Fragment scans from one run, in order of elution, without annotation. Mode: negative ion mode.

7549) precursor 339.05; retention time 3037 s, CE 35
m/z | I (%)
271.01 | 100
272.00 | 14
292.95 | 4

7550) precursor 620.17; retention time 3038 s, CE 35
m/z | I (%)
347.84 | 100
207.09 | 25
304.08 | 18
271.14 | 16
270.49 | 4
574.69 | 3
572.83 | 3
552.64 | 2
573.81 | 2

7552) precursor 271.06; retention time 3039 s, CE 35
m/z | I (%)
150.91 | 100
176.90 | 26
151.96 | 7
165.01 | 4
118.97 | 3
107.01 | 3
178.01 | 3
93.00 | 3
124.99 | 2

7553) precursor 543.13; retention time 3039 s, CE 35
m/z | I (%)
271.01 | 100

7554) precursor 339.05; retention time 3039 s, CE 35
m/z | I (%)
270.99 | 100
271.97 | 14
292.93 | 4

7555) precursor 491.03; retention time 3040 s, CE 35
m/z | I (%)
271.03 | 100
218.90 | 34
160.84 | 8
444.69 | 3

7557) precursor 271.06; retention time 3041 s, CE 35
m/z | I (%)
150.97 | 100
177.05 | 25
151.96 | 7
165.07 | 5
106.89 | 3
177.90 | 3
119.00 | 2
124.95 | 2

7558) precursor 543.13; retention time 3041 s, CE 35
m/z | I (%)
271.02 | 100

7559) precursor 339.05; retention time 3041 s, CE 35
m/z | I (%)
271.01 | 100
271.98 | 12
292.95 | 3

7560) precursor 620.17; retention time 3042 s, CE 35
m/z | I (%)
347.91 | 100
207.09 | 26
271.07 | 18
304.02 | 16
573.97 | 7
574.90 | 6
573.23 | 5
552.06 | 5
484.70 | 3
500.20 | 3
550.92 | 2
600.26 | 2
552.98 | 2

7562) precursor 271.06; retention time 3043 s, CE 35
m/z | I (%)
150.90 | 100
176.93 | 23
151.87 | 7
164.98 | 4
106.92 | 3
118.99 | 2
178.02 | 2
124.96 | 2
93.06 | 2

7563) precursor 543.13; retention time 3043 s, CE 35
m/z | I (%)
271.04 | 100
495.63 | 3

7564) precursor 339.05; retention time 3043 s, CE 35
m/z | I (%)
271.01 | 100
271.95 | 15
292.90 | 4

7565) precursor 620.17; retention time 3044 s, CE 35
m/z | I (%)
347.79 | 100
207.03 | 23
271.07 | 18
304.08 | 18
573.24 | 17
574.19 | 9
484.11 | 5
574.99 | 4
551.80 | 4
458.81 | 4
348.83 | 4
575.97 | 3
552.69 | 3
464.83 | 3
602.30 | 3
600.27 | 2
601.25 | 2

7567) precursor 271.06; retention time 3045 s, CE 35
m/z | I (%)
150.96 | 100
176.93 | 21
151.89 | 7
164.94 | 5
106.99 | 5
119.05 | 3
125.00 | 3
92.98 | 2

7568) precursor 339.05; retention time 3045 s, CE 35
m/z | I (%)
270.99 | 100
271.95 | 14
292.99 | 3

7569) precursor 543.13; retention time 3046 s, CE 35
m/z | I (%)
271.07 | 100
495.82 | 8
498.78 | 7
473.93 | 6
496.71 | 5
475.07 | 5
497.58 | 4
525.19 | 3
476.12 | 3
523.99 | 3
483.82 | 2

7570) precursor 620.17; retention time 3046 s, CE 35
m/z | I (%)
347.92 | 100
573.44 | 37
304.22 | 27
271.02 | 26
207.00 | 24
552.82 | 11
551.70 | 10
483.88 | 7
600.92 | 7
572.08 | 6
457.19 | 6
603.33 | 6
574.49 | 6
597.11 | 5
277.19 | 5
550.59 | 5
602.07 | 5
576.63 | 4
295.24 | 4
461.53 | 4
466.71 | 3
534.05 | 3

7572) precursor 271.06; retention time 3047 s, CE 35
m/z | I (%)
150.94 | 100
176.94 | 20
152.04 | 6
165.04 | 4
106.96 | 4
119.01 | 2
178.07 | 2

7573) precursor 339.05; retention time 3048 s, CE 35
m/z | I (%)
271.05 | 100
272.08 | 13
280.81 | 4
293.02 | 3

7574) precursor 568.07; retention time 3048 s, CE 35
m/z | I (%)
347.78 | 100
206.98 | 26
304.12 | 16
521.84 | 11
510.99 | 7
500.75 | 6
521.16 | 5
544.94 | 5
522.94 | 4
523.94 | 4
430.82 | 4
348.81 | 4
498.40 | 3
499.95 | 2
524.82 | 2
499.10 | 2
464.26 | 2
551.04 | 2
550.29 | 2

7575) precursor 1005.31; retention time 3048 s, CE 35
m/z | I (%)
733.07 | 100
631.06 | 57
985.72 | 29
732.45 | 27
734.03 | 25
589.19 | 23
731.03 | 19
632.12 | 19
697.11 | 16
714.97 | 13
958.12 | 13
613.10 | 13
987.24 | 13
959.03 | 11
460.86 | 11
961.29 | 9
984.83 | 8
887.19 | 8
936.40 | 7
797.95 | 7
885.26 | 7
313.09 | 7

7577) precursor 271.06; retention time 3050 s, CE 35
m/z | I (%)
150.91 | 100
176.91 | 19
151.96 | 7
164.97 | 4
106.98 | 3
124.97 | 3
177.94 | 3
119.01 | 2
226.99 | 2

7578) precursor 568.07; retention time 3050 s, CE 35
m/z | I (%)
347.85 | 100
304.05 | 20
207.14 | 19
500.77 | 9
521.87 | 7
506.42 | 7
348.76 | 7
522.95 | 6
520.54 | 6
499.84 | 5
548.82 | 4
432.83 | 4
524.06 | 3
218.91 | 3
521.23 | 3
487.30 | 3
508.41 | 2
550.94 | 2

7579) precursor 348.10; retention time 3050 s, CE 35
m/z | I (%)
304.00 | 100
206.99 | 91
290.83 | 23
305.06 | 21
208.00 | 13
292.84 | 7
292.12 | 3
306.18 | 3
209.02 | 2

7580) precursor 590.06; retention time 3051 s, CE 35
m/z | I (%)
448.98 | 100
522.77 | 82
304.01 | 76
206.94 | 66
531.82 | 52
542.79 | 34
449.96 | 23
545.06 | 22
541.85 | 21
520.72 | 18
571.42 | 16
304.97 | 16
452.69 | 12
532.74 | 11
504.56 | 11
546.95 | 10
522.15 | 10
463.86 | 10
546.09 | 9
528.59 | 9
370.01 | 9
498.70 | 8

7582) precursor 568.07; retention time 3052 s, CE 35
m/z | I (%)
347.81 | 100
207.11 | 17
500.66 | 11
304.06 | 10
218.89 | 7
521.63 | 6
524.25 | 5
510.65 | 5
348.79 | 4
545.79 | 4
520.65 | 3
545.08 | 3
546.67 | 3
523.21 | 3
507.25 | 2

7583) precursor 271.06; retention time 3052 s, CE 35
m/z | I (%)
150.92 | 100
176.92 | 20
151.90 | 8
106.88 | 4
165.06 | 4
119.08 | 3
92.89 | 3

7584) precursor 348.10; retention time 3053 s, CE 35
m/z | I (%)
304.00 | 100
207.02 | 97
290.90 | 25
305.01 | 19
208.09 | 13
291.98 | 3
292.88 | 2

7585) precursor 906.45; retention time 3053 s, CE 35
m/z | I (%)
844.26 | 100
343.16 | 59
845.27 | 37
888.18 | 36
860.26 | 21
282.02 | 17
812.19 | 16
886.35 | 15
859.45 | 15
836.17 | 13
862.34 | 12
608.31 | 12
861.36 | 10
838.79 | 10
579.25 | 10
609.54 | 9
344.24 | 9
887.24 | 9
885.30 | 8
874.83 | 8
827.10 | 8
889.43 | 7

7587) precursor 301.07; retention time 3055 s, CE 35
m/z | I (%)
150.95 | 100
176.92 | 20
286.08 | 9
164.89 | 9
270.03 | 7
152.00 | 7
107.00 | 6
283.13 | 6
149.05 | 6
242.09 | 4
257.92 | 4
256.95 | 4
125.01 | 3
251.02 | 2

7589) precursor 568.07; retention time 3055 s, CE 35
m/z | I (%)
347.87 | 100
207.05 | 16
304.05 | 13
500.73 | 7
348.98 | 6
488.00 | 6
544.45 | 5
499.96 | 5
508.53 | 5
218.83 | 5
521.89 | 5
506.33 | 4
549.80 | 4
498.79 | 3
520.83 | 3
503.98 | 3
410.92 | 2
522.64 | 2
465.11 | 2
415.66 | 2
510.81 | 2
507.25 | 2

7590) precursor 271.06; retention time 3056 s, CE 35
m/z | I (%)
150.94 | 100
176.95 | 20
152.02 | 6
164.97 | 6
106.96 | 3
124.93 | 3
92.86 | 3
118.97 | 2

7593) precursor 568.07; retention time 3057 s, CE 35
m/z | I (%)
347.97 | 100
303.98 | 21
207.04 | 21
521.87 | 10
347.27 | 9
500.06 | 5
506.26 | 4
500.92 | 4
349.09 | 4
489.99 | 3
218.82 | 3
485.20 | 2
550.51 | 2

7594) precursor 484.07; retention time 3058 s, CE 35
m/z | I (%)
309.04 | 100
440.01 | 79
309.99 | 37
437.92 | 26
441.05 | 16
415.86 | 15
416.73 | 11
439.40 | 10
406.01 | 9
408.11 | 9
407.14 | 3
311.04 | 3

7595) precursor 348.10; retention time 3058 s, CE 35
m/z | I (%)
206.99 | 100
304.03 | 98
290.83 | 25
305.13 | 19
208.07 | 12
292.83 | 3

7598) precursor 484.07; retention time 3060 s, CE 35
m/z | I (%)
308.98 | 100
439.98 | 71
310.06 | 32
441.00 | 17
437.95 | 14
408.05 | 9
415.86 | 8
416.78 | 7
405.97 | 5
311.08 | 3
409.07 | 3
407.02 | 2
465.92 | 2
218.95 | 2

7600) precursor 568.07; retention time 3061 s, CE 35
m/z | I (%)
347.82 | 100
207.00 | 29
304.07 | 16
521.94 | 12
550.02 | 9
520.97 | 7
483.99 | 6
501.06 | 6
524.75 | 6
500.22 | 6
506.38 | 6
484.82 | 5
523.32 | 4
348.74 | 4
508.30 | 3
218.79 | 3
498.98 | 3
433.01 | 3
550.76 | 3
548.50 | 2
510.91 | 2
507.20 | 2

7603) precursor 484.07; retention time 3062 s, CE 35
m/z | I (%)
308.98 | 100
440.03 | 70
310.00 | 38
441.08 | 19
437.89 | 12
407.97 | 11
415.95 | 9
439.34 | 7
406.04 | 6
416.73 | 5
311.04 | 4
218.87 | 2
409.03 | 2

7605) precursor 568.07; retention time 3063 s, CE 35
m/z | I (%)
347.92 | 100
304.00 | 23
206.99 | 15
521.85 | 12
483.98 | 12
500.72 | 9
550.12 | 9
218.89 | 6
506.37 | 6
549.00 | 6
508.82 | 6
484.92 | 4
551.02 | 3
500.01 | 3
520.80 | 3
368.95 | 3
431.26 | 3
486.26 | 3
348.75 | 3
301.13 | 2
525.34 | 2
452.22 | 2

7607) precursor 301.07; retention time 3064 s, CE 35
m/z | I (%)
150.92 | 100
176.94 | 24
285.98 | 10
165.07 | 8
151.98 | 7
106.94 | 6
149.07 | 6
257.09 | 4
178.03 | 3
258.07 | 2

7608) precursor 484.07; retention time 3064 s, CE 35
m/z | I (%)
309.03 | 100
440.01 | 71
310.02 | 39
441.00 | 18
437.94 | 11
407.97 | 8
406.09 | 7
415.88 | 7
311.13 | 5
416.80 | 4
439.14 | 4
409.09 | 3

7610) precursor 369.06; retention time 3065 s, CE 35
m/z | I (%)
301.01 | 100
302.04 | 17
323.09 | 2

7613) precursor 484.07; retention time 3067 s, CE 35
m/z | I (%)
308.95 | 100
440.00 | 79
310.01 | 38
441.07 | 19
437.95 | 11
408.07 | 9
405.99 | 9
415.96 | 8
416.89 | 5
310.99 | 4
439.16 | 4
218.78 | 3
437.23 | 2

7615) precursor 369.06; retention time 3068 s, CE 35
m/z | I (%)
301.04 | 100
302.14 | 19

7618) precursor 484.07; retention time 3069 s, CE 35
m/z | I (%)
309.01 | 100
440.02 | 63
310.00 | 33
437.84 | 16
441.07 | 15
416.01 | 11
416.94 | 8
406.09 | 6
408.06 | 6
311.04 | 4
438.89 | 3
218.85 | 3
407.30 | 2
409.08 | 2

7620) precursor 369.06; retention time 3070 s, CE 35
m/z | I (%)
300.98 | 100
302.05 | 14
324.87 | 3

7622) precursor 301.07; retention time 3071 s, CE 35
m/z | I (%)
150.94 | 100
177.03 | 23
164.98 | 11
285.96 | 9
151.96 | 7
106.85 | 6
149.07 | 6
257.02 | 5
123.04 | 3
242.00 | 3
177.99 | 3
124.93 | 2
107.98 | 2

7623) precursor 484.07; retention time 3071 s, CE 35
m/z | I (%)
308.99 | 100
439.96 | 70
310.01 | 40
437.91 | 35
441.03 | 19
415.94 | 18
416.82 | 14
407.98 | 9
405.97 | 7
438.86 | 6
311.01 | 5
348.97 | 5
436.87 | 2

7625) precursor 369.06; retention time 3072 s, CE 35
m/z | I (%)
301.00 | 100
302.07 | 16
323.88 | 2
324.96 | 2

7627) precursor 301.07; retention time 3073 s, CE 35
m/z | I (%)
150.94 | 100
176.98 | 26
286.09 | 11
164.95 | 11
151.92 | 7
106.91 | 6
149.11 | 4
257.04 | 4
122.99 | 3
178.14 | 2
242.10 | 2

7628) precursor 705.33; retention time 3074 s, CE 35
m/z | I (%)
499.20 | 100
660.86 | 10
457.27 | 7
500.09 | 3
600.92 | 3
599.35 | 3
657.80 | 3
658.92 | 3
540.86 | 2
267.25 | 2
660.01 | 2

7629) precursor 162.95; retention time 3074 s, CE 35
m/z | I (%)
162.88 | 100
135.97 | 52
124.95 | 28
126.97 | 17
119.00 | 9
127.91 | 5
114.01 | 3
107.58 | 3
122.00 | 2
126.04 | 2
144.94 | 2
148.07 | 2

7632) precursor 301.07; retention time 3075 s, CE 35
m/z | I (%)
150.93 | 100
176.95 | 25
164.91 | 10
285.98 | 9
151.84 | 8
149.04 | 6
107.02 | 6
257.04 | 4
124.90 | 3
242.02 | 3
123.03 | 2
258.09 | 2
270.16 | 2

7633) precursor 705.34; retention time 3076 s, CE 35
m/z | I (%)
499.18 | 100
660.78 | 11
457.34 | 5
600.79 | 3
659.21 | 3
500.19 | 2
462.79 | 2
599.40 | 2
267.19 | 2

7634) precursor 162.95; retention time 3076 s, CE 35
m/z | I (%)
162.97 | 100
124.94 | 49
126.91 | 32
136.02 | 23
118.95 | 8
125.94 | 4
121.84 | 3
142.89 | 3
120.24 | 2
117.92 | 2

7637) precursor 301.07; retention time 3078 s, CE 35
m/z | I (%)
150.90 | 100
176.95 | 26
286.07 | 11
165.01 | 9
151.98 | 7
106.96 | 7
123.06 | 4
257.01 | 4
149.04 | 4
242.04 | 4
270.09 | 3

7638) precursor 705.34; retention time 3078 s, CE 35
m/z | I (%)
499.17 | 100
660.56 | 8
457.20 | 7
661.20 | 6
500.07 | 4
600.52 | 3
599.23 | 2

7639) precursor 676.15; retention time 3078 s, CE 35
m/z | I (%)
554.95 | 100
556.04 | 32
283.16 | 20
271.15 | 17
391.96 | 9
403.88 | 9
629.38 | 4
409.00 | 3
630.28 | 2
284.09 | 2
594.55 | 2
611.88 | 2

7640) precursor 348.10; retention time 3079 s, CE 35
m/z | I (%)
303.96 | 100
207.00 | 98
290.84 | 28
305.02 | 18
208.02 | 10
292.90 | 3
291.89 | 3

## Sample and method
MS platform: Thermo Scientific LTQ FT
Repository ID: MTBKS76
